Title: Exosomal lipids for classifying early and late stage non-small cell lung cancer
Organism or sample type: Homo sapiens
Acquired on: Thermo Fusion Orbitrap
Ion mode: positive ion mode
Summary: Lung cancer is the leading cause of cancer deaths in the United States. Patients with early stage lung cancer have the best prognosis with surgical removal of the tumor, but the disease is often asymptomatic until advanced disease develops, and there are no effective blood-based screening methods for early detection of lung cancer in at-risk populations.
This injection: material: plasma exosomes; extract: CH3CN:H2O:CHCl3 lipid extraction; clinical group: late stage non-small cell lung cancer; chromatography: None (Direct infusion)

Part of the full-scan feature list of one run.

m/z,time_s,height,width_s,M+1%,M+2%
478.257,182,1.6e5,22,-,-
469.329,182,1.6e5,38,49,-
284.295,182,1.5e5,44,-,-
618.421,182,1.5e5,22,34,-
468.390,182,1.4e5,27,-,-
635.412,182,1.4e5,22,-,-
574.395,182,1.4e5,22,-,-
214.253,182,1.4e5,27,-,-
480.249,182,1.4e5,22,-,-
598.314,182,1.4e5,22,-,-
480.335,182,1.4e5,33,48,-
665.272,182,1.4e5,22,-,-
679.438,182,1.4e5,22,-,-
371.316,182,1.4e5,38,-,-
516.390,182,1.4e5,27,-,-
512.416,182,1.4e5,22,-,-
736.521,182,1.4e5,27,-,-
514.483,182,1.4e5,22,-,-
683.283,182,1.4e5,27,-,-
770.599,182,1.3e5,22,-,-
397.295,182,1.2e5,22,-,-
421.329,182,1.2e5,22,-,-
486.343,182,1.2e5,22,-,-
533.454,182,1.2e5,22,-,-
582.494,182,1.2e5,22,-,-
750.341,182,1.2e5,22,-,-
560.379,182,1.2e5,22,-,-
692.495,182,1.2e5,27,-,-
648.432,182,1.1e5,22,-,-
723.464,182,1.1e5,22,-,-
472.363,182,1.1e5,27,-,-
604.406,182,1.1e5,27,-,-
442.316,182,1.1e5,22,-,-
767.490,182,1.1e5,22,-,-
433.331,182,1.1e5,33,-,-
692.458,182,1.0e5,16,-,-
706.474,182,9.9e4,22,-,-
242.284,182,9.2e4,38,-,-
383.141,182,9.2e4,22,-,-
556.442,182,9.0e4,27,-,-
898.610,182,8.8e4,22,-,-
371.220,182,8.8e4,22,-,-
482.246,182,8.7e4,22,-,-
600.468,182,8.4e4,33,-,-
464.358,182,8.2e4,27,-,-
416.373,182,7.9e4,22,-,-
430.389,182,7.2e4,38,-,-
609.376,182,6.6e4,22,-,-
780.548,182,5.8e4,22,-,-
832.241,182,5.4e4,33,-,-
647.459,188,2.2e6,135,8,9
548.504,188,1.0e6,48,37,8
648.462,188,9.3e5,151,20,-
786.601,188,6.0e5,27,-,-
876.801,188,2.8e5,70,-,-
553.459,188,2.1e5,43,56,-
173.449,188,1.9e5,33,-,-
411.431,188,1.5e5,199,-,-
685.415,188,1.2e5,75,-,-
812.616,188,1.0e5,38,-,-
282.191,188,8.4e4,194,-,-
878.815,188,7.5e4,43,-,-
669.441,193,9.6e4,145,-,-
1214.497,209,7.6e4,59,-,-
760.219,209,4.0e4,48,-,-
558.857,215,6.8e4,86,-,-
641.148,215,6.1e4,43,-,-
485.290,215,4.9e4,48,-,-
217.107,215,4.5e4,59,-,-
310.201,215,4.1e4,65,-,-
490.870,220,5.9e4,118,-,-
828.809,220,5.8e4,59,-,-
640.833,220,5.7e4,118,-,-
626.844,220,4.9e4,97,-,-
709.136,220,4.9e4,97,-,-
185.117,220,4.2e4,32,-,-
476.199,220,4.1e4,43,-,-
422.882,220,4.1e4,54,-,-
207.159,220,4.0e4,59,-,-
197.117,220,3.7e4,27,-,-
277.216,225,7.9e4,167,-,-
267.195,225,5.5e4,32,-,-
1214.509,225,4.8e4,48,-,-
358.308,225,4.4e4,108,-,-
205.159,225,4.3e4,113,-,-
333.204,231,5.7e4,151,-,-
474.402,231,3.7e4,38,-,-
337.308,236,4.0e4,54,-,-
683.491,242,4.5e4,65,-,-
787.669,242,4.3e4,54,-,-
882.760,242,3.8e4,59,-,-
551.381,242,3.1e4,54,-,-
670.641,247,5.8e4,97,-,-
362.330,247,4.7e4,43,-,-
694.832,247,4.5e4,108,-,-
267.159,247,4.2e4,135,-,-
899.789,247,4.0e4,54,-,-
1214.545,252,7.0e4,65,-,-
436.870,252,5.4e4,102,-,-
567.892,252,5.0e4,54,-,-
472.902,252,4.7e4,113,-,-
708.820,252,3.8e4,32,-,-
878.813,263,7.1e4,178,-,-
222.157,263,5.9e4,162,-,-
650.396,268,5.8e4,54,-,-
377.233,268,5.1e4,145,-,-
738.550,268,4.7e4,291,-,-
534.312,268,4.0e4,75,-,-
312.290,274,5.8e4,307,-,-
253.143,274,5.7e4,140,-,-
622.365,274,5.6e4,210,-,-
628.383,274,5.6e4,43,-,-
269.138,274,5.5e4,140,-,-
310.238,274,5.4e4,167,-,-
558.349,274,4.6e4,65,-,-
1210.813,274,4.5e4,75,-,-
714.536,274,4.1e4,27,-,-
211.096,274,4.0e4,54,-,-
229.216,274,3.4e4,118,-,-
296.225,279,5.3e4,296,-,-
185.117,279,4.3e4,75,-,-
786.601,285,6.2e5,194,-,-
562.343,285,1.2e5,145,-,-
331.224,285,9.8e4,178,-,-
584.357,285,7.9e4,275,-,-
612.432,285,7.5e4,269,-,-
670.510,285,6.9e4,248,-,-
310.240,285,6.1e4,291,-,-
372.231,285,5.3e4,92,-,-
832.563,285,5.2e4,113,-,-
574.380,285,5.0e4,183,-,-
411.222,285,4.8e4,140,-,-
486.327,285,4.8e4,38,-,-
272.186,285,4.2e4,97,-,-
285.170,285,4.0e4,65,-,-
693.410,285,4.0e4,43,-,-
522.355,285,4.0e4,118,-,-
412.434,285,3.5e4,43,-,-
606.370,290,9.2e4,167,-,-
1214.202,290,7.1e4,54,-,-
303.193,290,7.1e4,232,-,-
452.278,290,6.5e4,183,-,-
473.279,290,5.8e4,253,-,-
281.175,290,4.7e4,54,-,-
274.274,290,3.6e4,27,-,-
740.552,295,5.6e4,291,-,-
736.433,295,5.5e4,189,-,-
242.211,295,5.0e4,43,-,-
355.220,295,4.8e4,54,-,-
290.296,295,4.7e4,334,-,-
586.380,295,4.2e4,86,-,-
287.222,295,4.2e4,129,-,-
648.380,301,2.1e5,221,34,-
491.410,301,5.1e4,248,-,-
683.491,301,4.5e4,22,-,-
193.159,301,4.5e4,48,-,-
560.328,306,4.2e5,215,-,-
604.354,306,3.2e5,172,30,-
692.406,306,1.2e5,210,-,-
386.238,306,1.2e5,178,-,-
812.616,306,9.6e4,129,-,-
540.330,306,7.8e4,205,62,-
788.537,306,6.9e4,232,-,-
459.280,306,6.5e4,183,-,-
744.510,306,6.4e4,248,-,-
367.196,306,6.2e4,162,-,-
654.515,306,5.9e4,269,-,-
242.248,306,5.8e4,361,-,-
605.585,306,5.6e4,172,-,-
696.438,306,5.6e4,124,-,-
804.551,306,5.1e4,38,-,-
214.180,306,4.9e4,92,-,-
756.554,306,4.8e4,140,-,-
834.601,306,4.7e4,48,-,-
257.179,306,4.7e4,43,-,-
646.401,306,4.5e4,54,-,-
448.350,306,4.5e4,65,-,-
551.444,306,4.4e4,97,-,-
562.845,306,4.3e4,70,-,-
536.416,312,3.9e4,124,-,-
568.406,317,5.9e4,285,-,-
538.539,317,4.5e4,221,-,-
692.480,322,7.3e4,275,-,-
540.535,322,6.2e4,361,-,-
634.577,322,5.3e4,145,-,-
1022.770,322,5.1e4,318,-,-
578.338,322,4.8e4,162,-,-
879.820,322,4.8e4,188,-,-
207.159,322,4.4e4,108,-,-
333.319,322,4.3e4,32,-,-
310.201,322,4.2e4,59,-,-
787.669,322,4.0e4,97,-,-
257.247,322,3.9e4,54,-,-
524.371,322,3.9e4,65,-,-
876.801,328,2.4e5,97,-,-
599.390,328,5.9e4,172,-,-
852.801,328,4.7e4,124,-,-
530.354,328,4.7e4,183,-,-
381.298,328,4.6e4,48,-,-
979.764,328,4.6e4,43,-,-
199.133,328,4.5e4,156,-,-
582.465,328,4.3e4,81,-,-
545.457,328,4.1e4,113,-,-
298.274,328,4.0e4,43,-,-
847.758,328,3.6e4,32,-,-
607.549,333,4.3e4,59,-,-
882.760,333,4.0e4,27,-,-
269.175,338,4.4e4,102,-,-
465.143,338,4.1e4,81,-,-
580.442,338,3.2e4,38,-,-
237.148,344,4.6e4,162,-,-
193.159,344,3.9e4,65,-,-
880.745,344,3.8e4,43,-,-
876.801,349,2.3e5,22,-,-
1214.504,349,5.6e4,27,-,-
594.509,349,5.6e4,135,-,-
853.726,349,4.4e4,162,-,-
386.326,349,4.0e4,70,-,-
217.107,355,4.4e4,183,-,-
414.321,355,4.4e4,48,-,-
220.182,355,3.5e4,32,-,-
812.616,360,8.1e4,75,52,-
1057.916,365,1.0e5,215,-,-
899.789,365,4.7e4,97,-,-
399.246,365,4.5e4,54,-,-
300.253,365,3.6e4,54,-,-
372.231,371,3.9e4,59,-,-
937.753,371,3.4e4,43,-,-
1213.865,376,4.3e4,32,-,-
876.802,382,2.3e5,113,-,-
852.800,382,4.0e4,32,-,-
246.270,382,3.1e4,38,-,-
1213.904,387,4.6e4,32,-,-
596.899,387,4.1e4,54,-,-
811.669,387,4.0e4,48,-,-
854.584,387,4.0e4,54,-,-
560.872,398,5.2e4,118,-,-
358.308,398,3.9e4,48,-,-
272.186,398,3.8e4,97,-,-
786.601,403,5.2e5,27,-,-
598.452,403,5.9e4,140,-,-
1001.791,403,4.7e4,129,-,-
599.390,403,4.3e4,70,-,-
993.743,403,4.3e4,237,-,-
477.398,403,4.3e4,59,-,-
333.204,403,4.1e4,102,-,-
381.298,403,3.9e4,81,-,-
444.405,403,3.2e4,27,-,-
777.124,408,5.2e4,54,-,-
562.816,408,3.9e4,140,-,-
404.915,408,3.3e4,70,-,-
836.616,414,3.8e4,54,-,-
756.554,414,3.8e4,54,-,-
465.143,414,3.2e4,38,-,-
611.767,419,3.4e4,38,-,-
628.859,425,3.8e4,59,-,-
703.867,425,3.7e4,43,-,-
499.905,430,4.0e4,97,-,-
356.070,430,3.7e4,27,-,-
515.891,430,3.3e4,27,-,-
835.757,435,4.0e4,86,-,-
503.377,441,3.6e4,38,-,-
828.809,446,4.4e4,151,-,-
300.253,446,3.3e4,32,-,-
214.180,452,4.8e4,75,-,-
295.190,452,3.4e4,43,-,-
310.240,457,5.3e4,151,-,-
756.554,457,4.2e4,54,-,-
185.117,457,3.5e4,102,-,-
220.182,457,3.4e4,75,-,-
786.601,462,4.7e5,48,-,-
852.801,462,4.2e4,167,-,-
880.744,462,3.8e4,43,-,-
645.558,462,3.7e4,27,-,-
277.216,462,3.5e4,43,-,-
602.098,468,4.7e4,32,-,-
685.415,468,3.7e4,54,-,-
238.144,473,4.3e4,129,-,-
820.739,479,4.5e4,124,-,-
611.767,479,4.1e4,38,-,-
312.326,479,3.6e4,108,-,-
812.616,484,8.2e4,86,-,-
414.321,484,4.0e4,65,-,-
490.869,489,6.7e4,264,-,-
709.136,489,6.2e4,232,-,-
601.193,489,4.6e4,43,-,-
431.917,489,4.0e4,43,-,-
598.848,489,4.0e4,43,-,-
329.243,489,3.9e4,75,-,-
694.832,495,5.4e4,221,-,-
583.879,495,5.2e4,48,-,-
669.180,495,4.9e4,70,-,-
651.866,495,4.8e4,43,-,-
635.879,495,4.7e4,172,-,-
404.915,495,4.7e4,48,-,-
560.872,495,4.6e4,43,-,-
614.818,495,4.6e4,124,-,-
368.883,495,4.6e4,81,-,-
528.912,495,4.5e4,38,-,-
301.211,495,4.5e4,48,-,-
422.882,495,4.5e4,189,-,-
492.884,495,4.4e4,75,-,-
505.174,495,4.2e4,32,-,-
781.555,495,3.5e4,92,-,-
698.255,500,3.5e4,43,-,-
1214.418,505,4.7e4,43,-,-
787.669,505,4.4e4,151,-,-
227.128,505,3.1e4,38,-,-
596.899,511,5.0e4,92,-,-
1214.398,511,4.3e4,22,-,-
489.394,511,3.8e4,86,-,-
573.161,516,5.6e4,205,-,-
804.551,516,3.6e4,38,-,-
682.806,516,3.1e4,32,-,-
1214.268,522,6.8e4,54,-,-
185.117,522,4.9e4,54,-,-
777.124,522,4.3e4,65,-,-
1214.342,522,4.0e4,32,-,-
628.383,522,3.2e4,38,-,-
173.449,527,1.2e5,102,-,-
610.540,527,4.0e4,38,-,-
214.123,527,3.2e4,38,-,-
503.377,532,4.2e4,48,-,-
473.279,532,4.0e4,27,-,-
372.105,532,3.7e4,32,-,-
834.601,532,3.7e4,32,-,-
444.405,532,3.5e4,32,-,-
211.133,532,3.2e4,43,-,-
812.616,538,7.7e4,54,-,-
790.728,538,4.1e4,92,-,-
1214.750,543,5.2e4,38,-,-
599.390,543,5.0e4,108,-,-
448.350,543,4.7e4,162,-,-
597.092,543,4.5e4,65,-,-
814.688,543,4.0e4,75,-,-
223.169,543,3.9e4,32,-,-
744.510,543,3.9e4,70,-,-
832.241,543,3.7e4,38,-,-
964.781,543,3.5e4,48,-,-
300.253,543,3.1e4,38,-,-
786.601,549,5.6e5,135,-,-
1022.770,549,4.5e4,54,-,-
612.432,549,3.9e4,38,-,-
733.557,549,3.7e4,65,-,-
465.143,554,4.0e4,43,-,-
750.559,554,3.6e4,43,-,-
592.530,559,3.1e4,27,-,-
381.298,570,4.7e4,145,-,-
214.180,570,4.3e4,32,-,-
503.377,570,4.1e4,43,-,-
601.192,570,4.0e4,48,-,-
180.138,570,3.8e4,97,-,-
899.789,575,4.3e4,172,-,-
362.330,586,4.0e4,32,-,-
422.882,586,3.9e4,32,-,-
635.880,592,4.3e4,54,-,-
242.211,597,4.4e4,81,-,-
214.253,597,4.0e4,48,-,-
444.405,597,3.6e4,38,-,-
964.781,602,3.8e4,32,-,-
536.416,613,3.9e4,48,-,-
